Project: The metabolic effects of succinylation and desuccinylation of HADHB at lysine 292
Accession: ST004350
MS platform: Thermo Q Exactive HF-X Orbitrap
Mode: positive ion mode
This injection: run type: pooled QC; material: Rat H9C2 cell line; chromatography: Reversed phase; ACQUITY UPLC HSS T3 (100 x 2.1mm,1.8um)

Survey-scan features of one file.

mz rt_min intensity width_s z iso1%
311.515 2.78 8.5e5 5 - -
158.097 2.78 7.3e5 4 - -
341.607 2.79 9.0e6 6 - -
129.102 2.79 7.7e6 8 - -
426.505 2.79 4.0e6 7 2 53
574.495 2.79 2.6e6 5 - -
574.295 2.79 2.0e6 5 - -
156.102 2.79 1.7e6 8 - -
733.226 2.79 1.6e6 5 - -
641.826 2.79 1.1e6 6 - -
478.744 2.79 1.1e6 5 3 134
733.087 2.79 9.6e5 5 - -
274.111 2.79 7.9e5 5 - -
426.755 2.80 4.3e6 7 2 32
694.927 2.80 2.5e6 7 - -
641.704 2.80 1.9e6 11 - -
478.913 2.80 1.3e6 6 3 100
388.231 2.80 9.2e5 5 - -
619.316 2.81 3.5e6 9 - -
275.142 2.81 2.8e6 6 - -
694.785 2.81 2.4e6 7 - -
617.567 2.81 2.2e6 5 - -
610.186 2.81 2.0e6 23 - -
641.573 2.81 1.6e6 5 - -
369.189 2.81 1.5e6 3 - -
254.115 2.81 1.2e6 6 - -
733.375 2.81 9.4e5 5 - -
155.333 2.81 7.6e5 5 - -
619.190 2.83 5.5e6 6 - -
552.175 2.83 5.1e6 6 - -
827.754 2.83 4.7e6 7 1 67
365.157 2.83 4.3e6 6 - -
619.064 2.83 2.8e6 10 2 75
612.188 2.83 2.6e6 8 - -
615.814 2.83 2.4e6 7 2 47
615.691 2.83 2.4e6 9 2 50
512.964 2.83 2.1e6 8 3 92
619.693 2.83 2.0e6 8 - -
307.143 2.83 2.0e6 4 - -
78.896 2.83 1.8e6 7 - -
78.880 2.83 1.8e6 8 - -
78.864 2.83 1.3e6 9 - -
78.912 2.83 1.2e6 10 - -
155.326 2.83 1.0e6 8 - -
706.365 2.83 9.5e5 8 - -
78.883 2.83 9.1e5 5 - -
78.928 2.83 8.4e5 5 - -
552.286 2.84 9.8e6 8 3 123
828.594 2.84 6.5e6 10 - -
552.842 2.84 4.5e6 7 - -
695.075 2.84 2.9e6 8 - -
828.927 2.84 2.5e6 5 - -
689.356 2.84 1.4e6 8 - -
614.064 2.84 1.1e6 5 - -
613.941 2.84 1.1e6 5 2 82
155.357 2.84 9.2e5 6 - -
78.899 2.84 8.3e5 8 - -
320.723 2.85 6.7e6 5 2 44
302.472 2.85 4.6e6 5 3 51
618.947 2.85 2.3e6 11 - -
594.314 2.85 1.6e6 8 - -
290.486 2.85 1.2e6 3 - -
247.075 2.85 1.1e6 5 - -
641.451 2.85 1.0e6 6 - -
217.180 2.85 8.9e5 17 - -
135.081 2.85 8.9e5 71 - -
126.033 2.85 8.4e5 24 - -
155.388 2.85 8.0e5 5 - -
89.507 2.87 7.0e6 166 - -
619.443 2.87 3.5e6 8 - -
140.073 2.87 2.4e6 5 - -
710.940 2.87 2.4e6 7 - -
612.439 2.87 1.7e6 5 - -
519.139 2.87 1.5e6 102 - -
495.766 2.87 1.3e6 4 2 91
391.215 2.87 1.3e6 5 - -
160.133 2.87 1.2e6 5 - -
146.981 2.87 1.0e6 94 - -
138.066 2.87 9.9e5 5 - -
210.010 2.87 9.9e5 55 - -
201.089 2.87 8.3e5 32 - -
304.166 2.87 8.2e5 5 - -
406.165 2.88 8.9e6 11 1 21
190.090 2.88 2.5e6 6 - -
417.740 2.88 2.2e6 4 - -
615.567 2.88 2.1e6 9 2 63
758.971 2.88 1.8e6 5 - -
622.322 2.88 1.7e6 9 - -
439.991 2.88 1.3e6 3 - -
679.211 2.88 1.1e6 6 - -
245.186 2.89 9.1e6 5 1 13
417.490 2.89 2.3e6 5 2 66
680.925 2.89 2.1e6 7 - -
89.080 2.89 9.8e5 98 - -
99.532 2.89 9.7e5 34 - -
135.117 2.89 8.7e5 38 - -
113.108 2.89 8.5e5 195 - -
425.735 2.90 5.1e6 5 - -
431.828 2.90 4.4e6 5 - -
297.159 2.90 3.3e6 7 2 33
777.741 2.90 2.1e6 5 3 168
681.355 2.90 2.0e6 6 - -
336.859 2.90 1.6e6 4 - -
623.190 2.90 1.4e6 11 - -
223.155 2.90 1.3e6 7 - -
387.981 2.90 1.2e6 12 - -
684.198 2.90 9.2e5 4 - -
151.062 2.90 9.0e5 65 - -
445.120 2.90 8.4e5 5 - -
145.122 2.90 7.6e5 3 - -
538.779 2.92 8.6e6 6 2 42
538.531 2.92 8.2e6 5 2 69
354.145 2.92 7.5e6 5 1 23
431.628 2.92 7.5e6 5 - -
596.060 2.92 4.9e6 9 - -
312.164 2.92 4.4e6 6 2 34
596.185 2.92 3.6e6 9 - -
383.889 2.92 3.2e6 6 3 89
566.975 2.92 2.5e6 5 3 94
681.210 2.92 2.4e6 8 - -
138.091 2.92 2.3e6 7 - -
245.137 2.92 2.2e6 8 - -
336.225 2.92 2.1e6 5 - -
717.707 2.92 2.0e6 5 3 129
183.102 2.92 2.0e6 11 - -
624.327 2.92 1.4e6 6 - -
452.712 2.92 1.4e6 3 - -
125.060 2.92 1.3e6 7 - -
223.095 2.92 1.0e6 13 - -
102.617 2.92 8.5e5 13 - -
165.091 2.92 8.0e5 44 - -
425.485 2.93 4.3e6 6 2 67
754.157 2.93 4.1e6 6 - -
595.935 2.93 3.7e6 10 2 55
393.473 2.93 3.2e6 5 - -
754.413 2.93 2.9e6 9 - -
681.068 2.93 2.3e6 5 - -
386.235 2.93 1.9e6 5 - -
387.729 2.93 1.9e6 8 - -
595.811 2.93 1.6e6 11 - -
624.184 2.93 1.4e6 7 - -
415.267 2.93 1.4e6 4 - -
96.045 2.93 8.7e5 74 - -
617.699 2.94 3.3e6 12 - -
470.299 2.94 2.4e6 6 - -
105.034 2.94 2.2e6 7 - -
387.479 2.94 2.1e6 7 - -
608.313 2.94 1.3e6 4 - -
435.251 2.94 1.1e6 7 - -
551.284 2.94 1.1e6 5 - -
240.123 2.94 9.6e5 5 - -
129.066 2.94 8.2e5 38 - -
624.469 2.94 7.4e5 8 - -
144.024 2.94 7.3e5 24 - -
180.066 2.95 4.0e6 11 - -
596.310 2.95 2.5e6 8 - -
615.818 2.95 1.6e6 4 - -
393.724 2.95 1.4e6 8 - -
379.224 2.97 6.7e6 6 2 42
262.111 2.97 6.3e6 7 - -
706.083 2.97 4.4e6 9 - -
706.224 2.97 4.1e6 8 - -
549.178 2.97 1.9e6 8 - -
694.929 2.97 1.3e6 3 - -
271.077 2.97 9.6e5 6 - -
931.145 2.97 8.7e5 4 3 167
348.071 2.97 8.6e5 4 - -
617.822 2.98 7.6e6 11 - -
420.994 2.98 6.8e6 8 2 50
421.244 2.98 6.0e6 6 - -
285.157 2.98 4.5e6 5 3 48
560.991 2.98 3.4e6 5 3 67
714.075 2.98 9.6e5 7 - -
427.232 2.98 9.5e5 5 - -
617.947 2.99 9.7e6 9 - -
705.791 2.99 1.7e6 11 - -
435.498 2.99 1.1e6 7 - -
611.320 2.99 9.6e5 6 - -
623.440 2.99 8.9e5 5 - -
112.076 2.99 7.8e5 10 - -
618.201 3.00 7.4e6 11 1 15
549.509 3.00 6.8e6 10 - -
404.585 3.00 4.0e6 5 3 74
110.522 3.00 3.4e6 237 - -
109.023 3.00 2.7e6 97 - -
705.942 3.00 2.5e6 11 - -
606.370 3.00 2.1e6 5 2 83
618.572 3.00 1.9e6 5 - -
406.747 3.00 1.9e6 5 2 39
549.841 3.00 1.4e6 8 - -
139.076 3.00 1.1e6 89 - -
706.658 3.00 1.1e6 8 - -
398.223 3.00 1.1e6 7 - -
612.319 3.00 1.0e6 11 - -
435.749 3.00 9.6e5 9 - -
618.077 3.02 9.4e6 13 - -
549.288 3.02 4.8e6 11 3 93
618.324 3.02 4.3e6 12 - -
409.183 3.02 3.8e6 6 1 25
706.367 3.02 3.3e6 8 - -
828.416 3.02 2.3e6 4 - -
144.175 3.02 2.2e6 7 - -
706.515 3.02 2.0e6 7 - -
419.228 3.02 1.8e6 14 - -
453.260 3.02 1.4e6 5 - -
710.789 3.02 1.3e6 3 - -
479.268 3.02 1.3e6 8 - -
493.264 3.02 1.1e6 8 - -
347.698 3.02 1.1e6 5 - -
757.660 3.02 1.0e6 6 - -
113.096 3.02 1.0e6 17 - -
306.913 3.02 9.4e5 5 - -
112.520 3.02 7.3e5 25 - -
84.081 3.03 7.8e6 140 - -
549.399 3.03 5.2e6 13 3 56
618.448 3.03 2.3e6 11 - -
402.218 3.03 2.1e6 5 - -
388.733 3.03 1.2e6 6 - -
647.016 3.03 1.1e6 5 - -
622.197 3.03 9.9e5 6 - -
388.985 3.03 9.9e5 8 - -
370.200 3.03 9.3e5 5 - -
475.936 3.03 8.6e5 4 - -
710.657 3.04 1.5e6 6 - -
213.110 3.04 1.5e6 17 - -
255.120 3.05 1.7e6 8 - -
594.804 3.05 1.4e6 3 - -
188.128 3.05 1.3e6 8 - -
366.893 3.05 9.6e5 6 - -
449.645 3.05 9.4e5 5 - -
449.447 3.05 8.3e5 5 - -
254.102 3.05 8.1e5 7 - -
484.697 3.05 7.6e5 4 - -
355.692 3.07 6.7e6 6 2 53
355.944 3.07 5.1e6 6 2 24
638.797 3.07 3.6e6 5 2 78
473.923 3.07 2.9e6 8 3 86
493.705 3.07 2.3e6 6 - -
171.100 3.07 2.0e6 13 - -
149.118 3.07 1.2e6 7 - -
434.632 3.07 1.1e6 5 - -
612.181 3.07 1.1e6 14 - -
986.394 3.07 8.3e5 3 - -
433.831 3.08 6.3e6 6 - -
438.642 3.08 9.0e5 4 - -
96.922 3.08 8.4e5 75 - -
456.038 3.08 7.6e5 3 - -
434.030 3.09 8.0e6 5 - -
434.229 3.09 6.3e6 5 - -
542.287 3.09 3.4e6 7 2 39
434.429 3.09 3.3e6 5 - -
542.036 3.09 3.0e6 5 2 71
828.430 3.09 1.8e6 5 - -
572.291 3.09 1.6e6 7 - -
354.700 3.09 1.4e6 5 - -
722.373 3.09 1.2e6 4 - -
376.551 3.09 8.5e5 4 - -
274.092 3.09 8.1e5 23 - -
154.123 3.10 7.6e6 6 1 9
172.133 3.10 5.2e6 5 - -
102.092 3.10 5.2e6 163 - -
421.751 3.10 3.2e6 5 2 56
549.845 3.10 1.7e6 6 - -
285.668 3.10 1.5e6 5 - -
620.825 3.10 1.4e6 5 - -
219.113 3.12 7.9e6 5 1 17
614.291 3.12 1.2e6 6 2 67
176.105 3.12 8.7e5 3 - -
307.144 3.12 8.7e5 4 - -
202.086 3.13 5.0e6 6 1 16
620.933 3.13 1.1e6 47 - -
178.086 3.13 1.0e6 35 - -
459.740 3.13 9.4e5 3 - -
99.513 3.13 8.2e5 35 - -
428.988 3.13 8.1e5 5 - -
409.570 3.14 5.4e6 5 3 70
402.991 3.14 2.4e6 4 - -
619.193 3.14 1.4e6 11 - -
265.511 3.14 1.3e6 35 - -
795.658 3.14 1.3e6 4 - -
160.076 3.14 1.1e6 5 - -
637.830 3.14 1.1e6 8 - -
431.749 3.14 9.6e5 5 - -
481.766 3.14 9.2e5 5 - -
424.748 3.14 9.1e5 8 - -
289.162 3.14 8.7e5 6 - -
437.236 3.15 7.6e6 6 1 21
327.731 3.15 6.9e6 6 2 42
215.126 3.15 5.0e6 10 - -
502.512 3.15 3.7e6 5 - -
402.740 3.15 2.2e6 5 2 38
193.144 3.15 1.1e6 9 - -
366.689 3.15 9.8e5 7 - -
239.126 3.15 8.9e5 9 - -
429.237 3.15 8.6e5 6 - -
138.055 3.15 7.4e5 17 - -
415.253 3.17 7.6e6 6 1 18
438.719 3.17 5.2e6 6 2 47
502.263 3.17 3.4e6 5 2 63
366.440 3.17 1.2e6 7 - -
111.519 3.17 9.2e5 13 - -
503.015 3.17 9.1e5 5 - -
238.110 3.17 8.9e5 3 - -
370.678 3.17 8.6e5 5 - -
221.105 3.17 7.9e5 4 - -
244.155 3.17 7.3e5 5 - -
453.210 3.18 2.8e6 6 - -
424.498 3.18 1.2e6 9 - -
409.255 3.18 1.2e6 6 - -
561.962 3.18 1.1e6 4 - -
622.072 3.18 9.5e5 11 - -
508.958 3.19 3.7e6 5 3 90
608.322 3.19 8.9e5 8 - -
568.279 3.19 8.1e5 3 - -
379.864 3.20 2.5e6 5 3 80
602.835 3.20 2.1e6 5 2 59
265.176 3.22 3.3e6 38 - -
344.210 3.22 2.0e6 14 - -
151.097 3.22 1.2e6 199 - -
430.263 3.22 1.1e6 19 - -
435.251 3.22 1.1e6 4 - -
289.830 3.22 9.4e5 4 - -
435.001 3.22 9.3e5 4 - -
390.563 3.22 8.7e5 4 - -
279.173 3.23 3.4e6 3 - -
450.593 3.23 2.5e6 5 3 69
891.494 3.23 1.2e6 5 - -
506.784 3.23 1.0e6 6 - -
552.732 3.23 9.4e5 5 - -
398.709 3.23 8.9e5 3 - -
579.308 3.24 3.7e6 5 2 65
430.010 3.24 2.1e6 11 - -
242.109 3.24 8.3e5 3 - -
621.316 3.25 9.8e6 14 - -
241.110 3.25 9.5e6 7 2 29
891.637 3.25 2.2e6 4 - -
338.947 3.25 1.7e6 6 - -
322.177 3.25 1.3e6 6 - -
268.649 3.25 1.2e6 5 - -
335.126 3.25 8.7e5 5 - -
116.107 3.27 5.0e6 6 - -
481.211 3.27 4.7e6 7 1 23
194.081 3.27 4.0e6 7 - -
595.293 3.27 3.1e6 7 2 61
429.762 3.27 1.7e6 11 - -
505.768 3.27 1.3e6 5 - -
126.033 3.27 7.8e5 50 - -
83.065 3.27 7.7e5 7 - -
136.076 3.28 2.3e6 11 - -
497.238 3.28 1.7e6 6 - -
506.019 3.28 1.2e6 5 - -
413.841 3.28 1.1e6 5 - -
177.164 3.28 7.6e5 26 - -
344.009 3.29 2.6e6 10 - -
575.798 3.29 2.3e6 5 2 77
120.056 3.29 2.2e6 6 - -
344.410 3.29 1.8e6 11 - -
880.356 3.29 1.7e6 8 - -
197.079 3.29 1.3e6 8 - -
471.929 3.29 1.2e6 6 3 123
414.042 3.29 1.2e6 7 - -
440.682 3.29 1.0e6 5 - -
245.591 3.29 9.5e5 7 - -
490.177 3.29 8.1e5 8 - -
480.259 3.29 8.0e5 11 - -
459.281 3.30 4.5e6 5 1 27
481.262 3.30 4.2e6 6 1 26
495.606 3.30 3.1e6 5 3 67
576.050 3.30 2.6e6 6 - -
555.807 3.30 2.6e6 5 2 40
555.554 3.30 2.2e6 5 2 83
212.118 3.30 2.2e6 6 - -
577.814 3.30 1.5e6 5 - -
515.287 3.30 1.4e6 5 - -
585.661 3.30 1.4e6 9 - -
476.598 3.30 8.5e5 4 - -
528.800 3.32 6.0e6 5 2 56
577.560 3.32 2.4e6 5 - -
291.101 3.32 8.6e5 10 - -
601.970 3.33 1.7e6 4 - -
558.321 3.33 1.4e6 10 - -
577.307 3.33 1.0e6 5 - -
318.181 3.33 9.8e5 5 - -
520.140 3.33 9.0e5 28 - -
94.546 3.33 9.0e5 44 - -
111.117 3.34 8.5e6 6 - -
142.122 3.34 2.8e6 7 - -
462.244 3.34 1.5e6 8 - -
521.959 3.34 8.6e5 4 3 109
572.071 3.34 7.4e5 6 - -
188.128 3.35 6.3e6 5 - -
446.454 3.35 6.0e6 8 - -
170.118 3.35 4.9e6 6 - -
391.971 3.35 4.7e6 5 - -
557.569 3.35 4.3e6 10 2 66
391.720 3.35 4.0e6 5 2 58
210.110 3.35 2.8e6 6 - -
338.686 3.35 2.8e6 5 - -
359.196 3.35 1.6e6 8 - -
610.315 3.35 1.2e6 5 - -
